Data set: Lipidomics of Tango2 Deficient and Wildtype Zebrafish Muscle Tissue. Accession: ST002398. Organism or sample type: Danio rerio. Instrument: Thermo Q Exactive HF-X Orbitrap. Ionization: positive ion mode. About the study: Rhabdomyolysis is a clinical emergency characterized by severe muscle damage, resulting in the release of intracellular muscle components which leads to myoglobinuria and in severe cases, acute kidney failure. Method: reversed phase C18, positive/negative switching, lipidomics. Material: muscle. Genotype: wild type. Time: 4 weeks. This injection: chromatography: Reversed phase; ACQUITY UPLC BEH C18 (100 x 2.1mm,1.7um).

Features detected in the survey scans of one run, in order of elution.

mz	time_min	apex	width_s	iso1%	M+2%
1636.0929	8.00	4.4e6	8	97	-
757.4207	8.00	3.4e6	10	-	-
1647.4495	8.00	3.0e6	107	-	-
874.5360	8.03	5.4e7	11	57	19
858.5631	8.03	1.7e7	12	52	18
648.4248	8.03	1.3e7	12	24	-
665.4325	8.03	1.2e7	11	40	-
1538.0219	8.03	7.0e6	8	127	61
1680.0975	8.03	4.5e6	19	91	-
815.4656	8.03	3.9e6	10	-	-
1612.0331	8.03	3.7e6	5	84	53
591.3608	8.03	3.2e6	22	-	-
1518.0562	8.03	2.8e6	8	93	-
640.5837	8.03	2.6e6	18	-	-
820.5472	8.05	1.2e7	11	60	-
1202.3357	8.05	4.8e6	505	-	-
1519.9731	8.05	2.6e6	5	104	-
619.4723	8.07	5.2e7	9	44	14
790.5378	8.07	5.1e7	30	51	-
681.4276	8.07	4.4e7	7	45	12
625.3646	8.07	8.6e6	7	36	-
782.4726	8.07	6.8e6	9	49	-
703.4105	8.07	4.2e6	5	-	-
787.5486	8.07	3.8e6	11	-	-
766.4996	8.07	3.2e6	7	-	-
824.5608	8.07	3.1e6	8	50	-
719.3838	8.07	3.1e6	5	-	-
657.5929	8.07	2.5e6	19	-	-
698.4506	8.07	2.4e6	5	-	-
682.6514	8.07	2.4e6	9	-	-
639.5820	8.09	3.5e6	14	-	-
250.0533	8.09	2.8e6	472	-	-
837.6195	8.09	2.3e6	8	-	-
368.3523	8.12	1.2e7	9	25	-
340.3575	8.12	4.9e6	9	-	-
1871.5040	8.12	2.2e6	75	-	-
834.5597	8.14	3.9e7	15	44	13
774.5643	8.14	2.9e6	18	-	-
844.5860	8.16	9.6e6	11	59	-
792.4632	8.16	5.0e6	12	-	-
311.2944	8.16	4.4e6	9	-	-
1499.4118	8.16	3.9e6	133	-	-
1612.0985	8.16	3.6e6	9	97	-
1276.3544	8.16	3.6e6	35	-	-
1628.0679	8.16	3.3e6	8	95	-
983.2769	8.16	2.8e6	102	-	-
807.4317	8.16	2.8e6	11	-	-
819.5643	8.16	2.2e6	19	-	-
597.4875	8.18	1.3e7	12	40	12
649.4005	8.18	1.2e7	12	45	15
593.3401	8.18	3.2e6	12	-	-
1514.0228	8.18	2.4e6	7	104	-
1500.6278	8.18	2.3e6	14	108	-
1059.2961	8.18	2.2e6	39	-	-
537.2774	8.18	2.2e6	12	-	-
1542.6010	8.21	4.8e7	19	106	59
1588.0359	8.21	6.8e6	11	83	-
1568.0684	8.21	6.8e6	9	92	59
1584.0976	8.21	4.8e6	9	55	-
1795.4884	8.21	2.6e6	75	-	-
595.4723	8.23	4.5e7	9	44	-
1632.1028	8.23	3.6e7	8	109	57
866.5103	8.23	3.5e7	11	53	22
1638.0535	8.23	2.2e7	8	90	53
840.5500	8.23	1.0e7	12	53	-
791.4584	8.23	8.7e6	11	-	-
1594.0867	8.23	8.3e6	8	96	44
1564.0410	8.23	8.0e6	9	101	55
1554.0557	8.23	5.6e6	7	74	-
1691.0148	8.23	4.2e6	7	42	-
1619.0812	8.23	3.9e6	8	-	-
1722.4683	8.23	3.3e6	173	124	-
1678.0840	8.23	3.0e6	13	108	-
207.2629	8.23	2.5e6	8	-	-
1037.4680	8.23	2.4e6	12	-	-
880.5134	8.25	4.1e7	16	56	-
695.4445	8.25	1.6e7	12	46	-
832.4897	8.25	1.3e7	9	52	-
1580.0684	8.25	1.1e7	9	96	-
1619.9978	8.25	8.3e6	7	110	66
1614.0529	8.25	8.0e6	7	88	-
1545.9895	8.25	7.5e6	7	85	55
758.4738	8.25	5.0e6	9	37	-
1277.3558	8.25	3.3e6	463	-	-
1644.0759	8.25	3.2e6	9	-	-
902.4950	8.25	3.2e6	16	-	-
848.4632	8.25	2.9e6	8	-	-
710.4750	8.25	2.8e6	12	-	-
512.4676	8.25	2.5e6	8	-	-
1354.3726	8.25	2.2e6	94	-	-
736.5279	8.27	2.8e7	9	48	14
842.5098	8.27	7.5e6	11	42	-
748.4883	8.27	4.0e6	8	-	-
710.5125	8.27	4.0e6	9	56	-
978.7574	8.27	3.8e6	12	69	-
1597.0032	8.27	3.3e6	5	-	-
724.5281	8.27	2.2e6	11	-	-
774.5055	8.29	9.4e6	9	44	-
630.4766	8.29	6.0e6	11	40	-
1251.4665	8.29	3.4e6	9	103	-
